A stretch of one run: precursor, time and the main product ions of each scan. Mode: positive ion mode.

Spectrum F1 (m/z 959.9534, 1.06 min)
357.1874 103
635.6428 97
652.8638 91
779.3277 83
814.7302 89
828.7308 83
866.0866 97
894.4355 83
945.4216 83
959.9619 999

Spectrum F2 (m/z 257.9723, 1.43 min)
117.0031 106
134.9562 349
178.9461 999
179.9518 108
180.9441 179
189.1667 184
196.9561 108
207.1750 182
237.9393 128
256.2638 123

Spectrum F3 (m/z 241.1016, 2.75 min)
105.0699 88
162.9753 221
163.0732 96
173.0716 85
177.0920 111
181.0211 85
189.0542 82
219.1412 82
239.0808 104
241.1044 999

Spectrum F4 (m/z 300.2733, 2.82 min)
140.1418 165
161.0952 49
162.9742 56
220.0998 66
240.9842 94
261.1804 48
270.0745 49
281.0890 47
289.8017 49
300.2771 999

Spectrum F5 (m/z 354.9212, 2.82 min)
99.0842 48
181.0853 88
189.0851 61
209.1172 63
273.0011 64
337.9016 62
352.9285 283
353.1471 116
353.1953 107
354.9249 999

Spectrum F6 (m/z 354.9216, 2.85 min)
123.0777 64
209.1162 63
265.1182 54
272.9967 60
281.1396 62
295.1079 55
321.1624 68
352.9280 508
353.1532 58
354.9260 999

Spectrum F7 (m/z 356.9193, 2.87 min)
274.9981 42
281.1382 50
307.9953 50
339.8993 97
341.8974 66
354.9261 999
355.1258 43
355.1711 84
355.2811 43
356.9245 644

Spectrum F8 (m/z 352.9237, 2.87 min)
163.0737 503
177.0902 315
181.0854 304
195.0966 296
197.1293 273
211.0819 250
273.0014 311
274.0085 265
337.9080 718
339.8994 999

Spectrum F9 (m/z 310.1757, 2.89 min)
105.0678 111
177.1273 136
196.1113 279
222.1314 111
233.1534 164
247.1383 111
250.1590 999
251.1612 246
291.1911 153
293.1475 118

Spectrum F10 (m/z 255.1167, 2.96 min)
161.1281 122
164.0542 113
173.0401 159
178.9490 115
183.0592 145
183.0969 106
186.1337 124
218.1258 132
253.1373 141
255.1201 999

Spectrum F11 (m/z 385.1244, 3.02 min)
111.0492 201
173.0899 148
193.0863 133
199.0040 999
289.1395 476
290.1448 316
293.1433 142
296.1152 159
332.1975 150
383.2005 541

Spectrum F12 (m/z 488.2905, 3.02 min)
103.0579 592
134.1186 534
164.0694 514
219.0645 514
244.1344 553
255.1310 514
271.1172 641
292.1429 572
413.2633 999
470.2910 543

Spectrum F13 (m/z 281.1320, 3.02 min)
105.0709 173
117.0702 114
139.0784 173
175.1093 207
205.1373 156
223.0905 218
245.2302 104
279.1228 131
279.1887 110
281.1362 999

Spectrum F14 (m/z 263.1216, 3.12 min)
108.0716 75
122.0968 75
147.0823 113
159.1145 69
175.0962 80
207.0674 70
222.1803 82
227.1463 81
261.1328 253
263.1251 999

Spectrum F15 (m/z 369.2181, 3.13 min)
129.0790 43
161.0978 43
207.1035 43
222.0752 43
239.0840 48
349.1992 53
367.1356 999
367.2044 44
367.2547 45
369.2225 253

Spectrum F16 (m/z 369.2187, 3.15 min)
147.0821 120
218.1514 118
219.9934 87
239.0887 92
268.1092 87
281.2030 104
293.2203 88
367.1358 999
367.2053 159
369.2225 404

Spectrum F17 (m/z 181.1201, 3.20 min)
96.0412 83
125.0596 73
135.1159 187
139.0746 138
145.1000 71
153.0564 71
162.0642 66
163.1145 95
179.1074 77
181.1220 999

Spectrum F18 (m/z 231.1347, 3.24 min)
109.0661 382
145.1015 250
147.0794 175
160.0774 163
185.1328 190
194.9827 157
211.0596 178
213.1262 275
229.0704 247
231.1369 999

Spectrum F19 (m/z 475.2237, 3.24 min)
149.0594 145
151.0121 163
283.1553 149
289.1387 137
338.1901 178
344.1948 149
415.2096 297
472.2478 156
473.2571 332
475.2291 999

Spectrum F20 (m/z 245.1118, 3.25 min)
121.0656 91
141.0652 101
159.0630 108
179.1075 118
194.1081 100
203.1032 999
204.1041 120
229.1562 96
230.1083 103
243.1304 150

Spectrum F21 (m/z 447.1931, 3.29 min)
160.0964 56
199.0752 57
200.0846 50
245.1084 62
249.0736 82
289.1403 999
290.1451 127
311.1256 63
373.2292 50
401.1543 88

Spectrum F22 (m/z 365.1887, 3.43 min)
165.0528 999
205.0841 210
219.0981 703
237.0746 137
247.1317 184
248.1323 101
329.1720 115
331.1863 141
347.1835 107
365.1935 479

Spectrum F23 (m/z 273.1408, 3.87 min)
102.9931 82
105.0686 96
123.0997 115
125.0973 155
141.0874 79
159.1194 125
161.0976 75
213.1658 89
225.1826 77
273.1430 999

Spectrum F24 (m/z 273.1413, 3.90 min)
105.0713 89
135.1165 116
139.0753 80
167.1093 82
187.1497 81
215.1435 93
223.1713 105
235.0954 86
257.1926 72
273.1449 999

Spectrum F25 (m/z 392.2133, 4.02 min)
151.0370 90
193.0838 149
231.0973 86
264.1312 67
285.1065 61
287.1632 63
303.1196 226
305.1337 94
357.2018 88
392.2190 999

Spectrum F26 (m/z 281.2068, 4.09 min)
96.0899 124
102.0561 89
109.0647 105
133.1017 99
151.0744 139
153.0908 141
221.1887 999
222.1902 222
263.2009 114
279.1986 182

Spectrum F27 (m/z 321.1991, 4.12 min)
109.0981 181
121.1028 184
149.8501 181
151.0365 210
179.1164 184
207.1474 184
267.1777 203
275.2009 247
303.1913 999
319.2214 715

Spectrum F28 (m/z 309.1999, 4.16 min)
127.1187 325
161.1018 487
206.1237 999
215.1757 304
225.1448 289
229.1914 401
247.1297 725
273.1873 304
290.1913 360
307.1865 938

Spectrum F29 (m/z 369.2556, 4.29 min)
131.0887 120
171.1783 144
251.1994 254
254.1819 159
293.2112 129
295.1881 454
328.2225 206
351.2473 125
367.2473 176
369.2604 999

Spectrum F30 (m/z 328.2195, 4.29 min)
145.1005 129
149.0982 168
200.0818 153
203.1011 223
229.0808 120
243.1308 122
244.1456 287
285.1443 221
294.2843 112
328.2231 999

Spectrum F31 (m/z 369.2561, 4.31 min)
121.1043 74
159.1182 68
251.2006 124
283.1866 108
293.2112 141
295.1858 282
296.1897 133
328.2213 85
351.2508 91
369.2612 999

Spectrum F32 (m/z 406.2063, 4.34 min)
149.0253 56
199.0779 50
209.1257 49
262.0945 67
294.1784 49
328.2238 299
329.2289 88
330.2248 52
404.2372 74
406.2108 999

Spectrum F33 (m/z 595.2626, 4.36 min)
111.9247 888
125.0617 962
211.1164 962
249.0817 888
261.0291 999
270.9254 925
328.2242 888
333.2101 888
413.1874 870
584.7773 944

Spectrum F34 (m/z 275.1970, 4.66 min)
159.1187 476
175.1117 164
179.0740 137
193.1180 211
201.1234 148
209.0825 135
233.0339 142
239.1830 156
273.1789 166
275.2009 999

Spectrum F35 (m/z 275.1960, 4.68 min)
133.0979 705
145.1025 429
147.1169 552
229.1931 658
239.1774 999
252.2309 940
253.2294 476
255.1748 482
273.1848 781
273.2123 405

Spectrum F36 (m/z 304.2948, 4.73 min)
91.0544 70
119.0896 54
135.1190 52
147.0517 56
147.1217 57
179.1466 60
212.2350 130
242.2068 99
276.9005 62
304.2985 999

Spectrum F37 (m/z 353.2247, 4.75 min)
68.0054 71
98.8742 81
143.9810 71
148.9451 72
207.1011 99
239.0946 80
290.9002 77
334.2759 88
339.1362 117
353.2278 999

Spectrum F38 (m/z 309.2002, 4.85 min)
149.0937 999
166.0966 119
180.0810 111
195.0970 176
207.1032 387
221.1162 123
235.1274 450
251.1969 123
291.1917 181
309.2017 821

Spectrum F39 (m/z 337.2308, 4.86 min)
107.0504 54
159.9376 47
167.0681 45
287.1930 120
305.2097 95
319.2238 999
320.2259 276
321.2309 97
335.2203 113
337.2344 514

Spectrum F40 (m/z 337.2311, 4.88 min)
287.1970 146
288.1946 32
305.2104 26
319.2243 999
320.2268 165
321.2314 25
335.2199 53
337.2346 375

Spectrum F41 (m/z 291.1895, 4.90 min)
109.0607 51
119.0922 44
142.1195 54
160.1321 214
181.0851 44
209.0825 43
233.0927 158
273.2197 69
289.1542 374
291.1929 999

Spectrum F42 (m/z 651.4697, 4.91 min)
287.1964 110
305.2094 66
319.2248 284
320.2276 131
321.1742 44
337.2348 999
338.2382 237
339.2408 54
363.2095 47
367.2031 51

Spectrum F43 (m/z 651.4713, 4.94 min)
287.1966 33
297.2405 22
319.2220 216
320.2252 26
337.2354 999
338.2373 193
339.2399 37

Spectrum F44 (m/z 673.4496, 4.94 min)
149.0983 103
181.0183 98
194.1053 91
297.2405 222
333.2029 91
359.2150 999
360.2182 512
379.1624 92
385.2181 126
386.2260 144

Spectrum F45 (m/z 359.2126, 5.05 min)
182.1124 127
240.1967 127
279.1964 233
297.2370 131
311.1585 145
319.1843 174
357.1418 121
357.2024 129
357.2582 156
359.2164 999

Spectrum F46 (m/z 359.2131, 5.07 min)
141.0822 70
173.0216 67
191.0478 77
268.2248 88
270.1622 88
311.1554 137
341.2003 70
357.1497 97
357.2036 70
359.2165 999

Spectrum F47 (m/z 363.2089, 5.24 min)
107.0683 121
107.0847 103
119.0070 116
144.9019 134
155.0918 125
190.1327 118
207.1244 99
297.1728 121
361.2359 215
363.2108 999

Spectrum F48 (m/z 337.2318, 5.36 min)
149.0573 15
319.2232 116
320.2266 18
335.2222 6
337.2364 999

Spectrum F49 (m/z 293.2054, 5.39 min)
123.1151 42
160.1332 182
163.1274 42
206.0945 46
258.1591 42
273.2201 61
275.1963 51
291.1951 45
291.2228 42
293.2091 999

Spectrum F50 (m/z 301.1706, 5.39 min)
99.0428 640
111.0819 794
115.0093 602
154.1317 653
155.0845 666
191.1138 768
263.1300 704
266.2520 602
267.2512 999
299.1662 730

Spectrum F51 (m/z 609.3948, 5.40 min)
165.0229 68
293.2074 169
296.1594 71
301.1744 120
303.1639 72
313.1706 76
337.2352 999
338.2378 288
591.3893 113
609.3987 164

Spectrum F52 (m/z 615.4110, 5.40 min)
142.0840 108
255.1770 72
298.1790 61
301.1756 772
302.1782 159
305.2174 70
356.2546 64
359.2158 999
360.2169 266
365.2209 61

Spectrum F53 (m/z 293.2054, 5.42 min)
148.0841 26
160.1311 124
161.1350 27
163.1146 28
196.0650 34
219.2086 27
273.2168 44
275.1991 98
291.1927 60
293.2078 999

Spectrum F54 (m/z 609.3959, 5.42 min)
165.0194 53
263.1285 43
293.2072 157
295.1562 75
303.1626 42
313.1693 58
337.2346 999
338.2386 242
339.2415 81
591.3865 99

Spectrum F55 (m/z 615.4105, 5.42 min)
301.1740 417
302.1798 83
303.1800 49
309.1731 40
320.2593 47
342.2367 55
343.2469 40
357.2046 60
359.2169 999
360.2212 347

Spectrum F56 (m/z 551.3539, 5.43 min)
251.1370 40
263.1315 144
275.1960 31
279.1925 999
280.1962 165
281.1415 71
293.2087 318
294.2115 47
295.1573 141
313.1690 58

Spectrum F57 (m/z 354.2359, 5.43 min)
165.0190 107
264.1348 103
279.1916 562
293.2081 376
295.1622 169
296.1534 104
311.1317 156
312.1313 102
329.1350 112
354.2400 999

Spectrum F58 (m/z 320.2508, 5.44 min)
155.0621 650
190.1354 616
198.0093 674
235.1288 604
242.2818 999
251.9292 604
273.2068 627
279.1072 650
301.2162 616
303.1380 604

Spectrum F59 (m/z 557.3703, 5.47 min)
200.9610 122
242.2886 100
276.1030 122
279.1971 102
293.1995 96
301.1740 999
302.1777 147
338.2389 106
359.2247 163
528.4849 102

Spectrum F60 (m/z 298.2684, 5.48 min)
114.0955 103
161.1320 140
171.1772 148
178.1245 100
201.1755 91
205.1983 88
265.2266 93
266.2473 999
267.2486 152
279.2270 138

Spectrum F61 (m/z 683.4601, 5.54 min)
263.1976 112
319.1583 23
319.2234 46
321.2020 47
353.2301 999
354.2325 201
355.2378 23

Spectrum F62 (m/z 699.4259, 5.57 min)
155.0012 781
303.1606 251
319.1564 999
321.1767 320
337.1665 548
338.1678 308
351.1841 308
369.2012 677
370.2589 177
435.2004 188

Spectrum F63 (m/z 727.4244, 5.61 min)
135.0005 166
311.1973 210
343.2086 142
353.2278 144
357.1967 160
397.1916 763
399.2162 170
469.2094 302
470.2236 138
727.4332 999

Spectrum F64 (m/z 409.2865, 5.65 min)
207.2334 75
295.2262 89
305.1515 71
314.1486 71
319.1629 108
322.1715 69
353.2305 137
358.1393 71
407.1816 108
409.2916 999

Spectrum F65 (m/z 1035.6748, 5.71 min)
161.0204 64
357.1953 60
375.2115 999
376.2132 200
699.4341 57
701.4367 64
703.4291 72
705.4529 878
706.4548 313
707.4604 101

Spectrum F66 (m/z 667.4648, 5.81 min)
151.0366 204
152.0439 27
303.1917 30
335.2157 56
337.2343 293
338.2367 75
339.2402 20
353.2301 999
354.2327 221
355.2300 33

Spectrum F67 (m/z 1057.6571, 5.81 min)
173.0191 109
325.1753 866
326.1758 222
347.1557 141
357.2028 616
358.2014 301
397.1938 479
727.4334 999
728.4387 594
729.4288 111

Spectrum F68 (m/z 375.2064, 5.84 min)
173.0177 285
275.2151 129
283.2263 160
313.1779 177
325.1723 999
326.1838 179
335.2232 358
337.2342 142
357.1999 283
375.2077 260

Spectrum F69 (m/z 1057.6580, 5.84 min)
173.0208 116
325.1748 737
326.1767 202
347.1561 198
357.2007 620
358.2051 151
397.1919 343
727.4327 999
728.4339 476
729.4355 350

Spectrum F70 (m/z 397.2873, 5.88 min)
226.1513 68
295.1886 577
296.1903 71
317.2076 370
319.2201 81
353.2346 96
367.1480 68
381.2889 71
395.1729 75
397.2917 999

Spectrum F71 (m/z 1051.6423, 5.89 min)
325.1757 533
341.1290 262
357.2018 796
391.1787 263
397.1888 224
469.1879 260
721.4160 999
722.4149 491
723.4187 267
727.4297 481

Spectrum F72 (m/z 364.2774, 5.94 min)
122.0574 158
137.0816 176
178.1175 160
221.1762 340
250.1770 229
321.1733 203
337.1660 166
346.2753 168
351.1789 160
364.2823 999

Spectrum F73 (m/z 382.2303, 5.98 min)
127.0787 123
171.1774 141
203.1452 105
229.1402 152
258.1496 114
318.7157 107
338.2362 331
339.2411 130
343.2318 116
382.2355 999

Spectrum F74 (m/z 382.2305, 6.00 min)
175.1002 98
202.1223 82
261.1200 99
272.1615 56
295.1727 49
312.1550 50
337.2458 58
338.2373 63
370.0943 52
382.2339 999

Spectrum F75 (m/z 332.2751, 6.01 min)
107.0857 135
127.0759 156
129.0547 123
143.0716 128
171.1744 835
265.2149 379
283.2268 999
283.2591 173
284.2325 150
321.1762 126

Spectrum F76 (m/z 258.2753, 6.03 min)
119.0875 86
123.1173 88
166.1690 86
205.1670 129
223.1641 208
240.1082 91
244.9185 93
256.2596 144
256.2995 801
258.2776 999

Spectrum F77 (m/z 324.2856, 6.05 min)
170.1901 64
196.1682 72
210.1852 215
212.1988 178
214.1806 72
215.1821 81
226.1785 211
228.1952 173
306.2757 86
324.2886 999

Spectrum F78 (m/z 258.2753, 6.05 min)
99.0564 84
125.0973 103
133.1017 85
141.1721 107
145.0697 85
154.0823 87
183.1345 94
202.9636 91
227.0661 103
256.3007 999

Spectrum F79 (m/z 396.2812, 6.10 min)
130.0517 57
165.0242 62
283.2274 153
317.1046 57
317.2146 71
318.2149 70
321.1678 71
337.2355 999
338.2365 224
393.2033 77

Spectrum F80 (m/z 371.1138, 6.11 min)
135.0409 166
135.1162 129
171.1734 587
183.0340 152
265.2167 166
283.2273 286
321.1733 253
353.2020 131
361.1725 176
371.1190 999

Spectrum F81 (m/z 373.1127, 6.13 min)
127.0779 144
171.1738 316
249.1478 164
250.7368 116
265.2157 571
283.2256 530
284.2269 228
321.1717 220
371.1189 692
373.1165 999

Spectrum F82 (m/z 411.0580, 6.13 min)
117.0725 182
140.0535 221
153.0467 276
252.9963 804
253.9983 206
254.9926 999
337.2374 221
371.1170 164
409.0666 467
411.0627 687

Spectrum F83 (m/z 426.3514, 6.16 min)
97.0671 90
165.1418 65
305.1983 67
307.7819 76
325.1772 75
326.1812 68
357.2031 132
410.0499 71
424.2808 79
426.3571 999

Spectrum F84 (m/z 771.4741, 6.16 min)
161.1052 424
333.1265 399
335.2189 583
337.2257 466
357.2011 999
397.3497 441
455.2834 574
560.2299 424
614.0211 399
768.5281 674

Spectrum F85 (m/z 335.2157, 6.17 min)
251.2035 102
303.1930 999
304.1962 230
319.1576 96
333.2051 112

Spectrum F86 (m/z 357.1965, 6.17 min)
135.0883 71
153.9736 54
173.0583 91
209.1545 60
255.2509 60
291.1956 55
325.1728 312
326.1797 140
354.9297 55
357.2010 999

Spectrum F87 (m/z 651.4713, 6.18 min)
303.1951 85
305.2034 31
325.1742 25
335.2193 999
336.2226 442
337.1616 30
337.2323 441
338.2339 46
339.2353 49
649.4391 28

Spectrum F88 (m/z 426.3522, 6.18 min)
142.0626 87
272.1552 87
292.1882 87
322.6609 96
325.1754 113
355.1735 90
357.2007 205
384.1523 92
397.1593 136
426.3553 999

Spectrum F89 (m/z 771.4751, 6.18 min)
105.0718 356
234.9855 409
285.1514 416
298.1550 371
341.1404 598
354.0903 348
357.2005 999
446.2618 477
469.2545 424
602.9845 356

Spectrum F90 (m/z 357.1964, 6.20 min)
95.0877 75
97.9266 73
115.1097 77
185.0978 77
284.2246 73
325.1745 477
326.1820 120
342.9364 82
355.2427 118
357.2004 999

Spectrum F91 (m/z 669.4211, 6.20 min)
320.1506 60
325.1744 540
326.1795 121
327.1803 56
335.2191 86
354.2440 54
357.2005 999
358.2015 330
359.2080 67
499.2709 52

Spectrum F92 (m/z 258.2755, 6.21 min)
131.0887 66
133.1014 70
159.0931 66
165.1622 79
191.9870 76
209.1977 85
240.0990 71
241.2043 73
256.3000 226
258.2789 999

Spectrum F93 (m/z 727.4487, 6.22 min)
316.1270 45
325.1828 48
357.2026 46
357.3035 45
417.1535 52
470.3460 46
613.5528 48
641.3577 66
724.5198 52
727.4593 999

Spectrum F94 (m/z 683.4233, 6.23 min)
271.1319 41
319.1600 46
320.1811 42
336.2360 44
357.2038 56
371.1675 49
372.1609 43
539.0609 46
597.3594 42
683.4318 999

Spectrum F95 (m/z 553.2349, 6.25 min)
131.0482 144
204.1009 151
226.0803 86
231.1781 66
306.1544 80
334.1412 194
335.1478 76
504.2481 67
551.3504 341
553.2415 999

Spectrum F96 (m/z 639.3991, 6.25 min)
179.1112 781
241.9992 718
245.1146 905
289.1715 734
322.3177 781
553.3132 749
600.9822 718
609.0204 781
621.7932 874
636.4649 999

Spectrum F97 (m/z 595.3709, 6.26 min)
155.0671 999
161.1001 839
174.0283 767
185.0760 839
214.1083 785
219.0966 767
241.1176 963
278.0641 821
332.1680 803
559.8199 892

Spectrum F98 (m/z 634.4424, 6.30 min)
121.0699 527
149.0982 500
165.0190 490
297.1797 472
301.1800 472
318.2289 554
319.2183 672
335.2148 518
491.2802 500
617.4272 999

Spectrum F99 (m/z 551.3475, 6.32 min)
131.0484 90
139.9968 61
211.0671 63
287.1400 85
359.0134 57
425.2162 57
465.2607 71
519.9998 54
548.3887 56
551.3550 999

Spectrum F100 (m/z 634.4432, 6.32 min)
173.0770 849
247.2076 841
291.2261 466
317.2088 508
319.2248 533
441.2223 550
507.1588 475
617.4323 558
618.4442 999
632.2490 416

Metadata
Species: Cyanobacteria
MS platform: maXis
Preparation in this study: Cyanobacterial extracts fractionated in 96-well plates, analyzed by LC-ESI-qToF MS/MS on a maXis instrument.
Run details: method: LC-ESI-qToF MS/MS, maXis
Project: Cyanobacteria
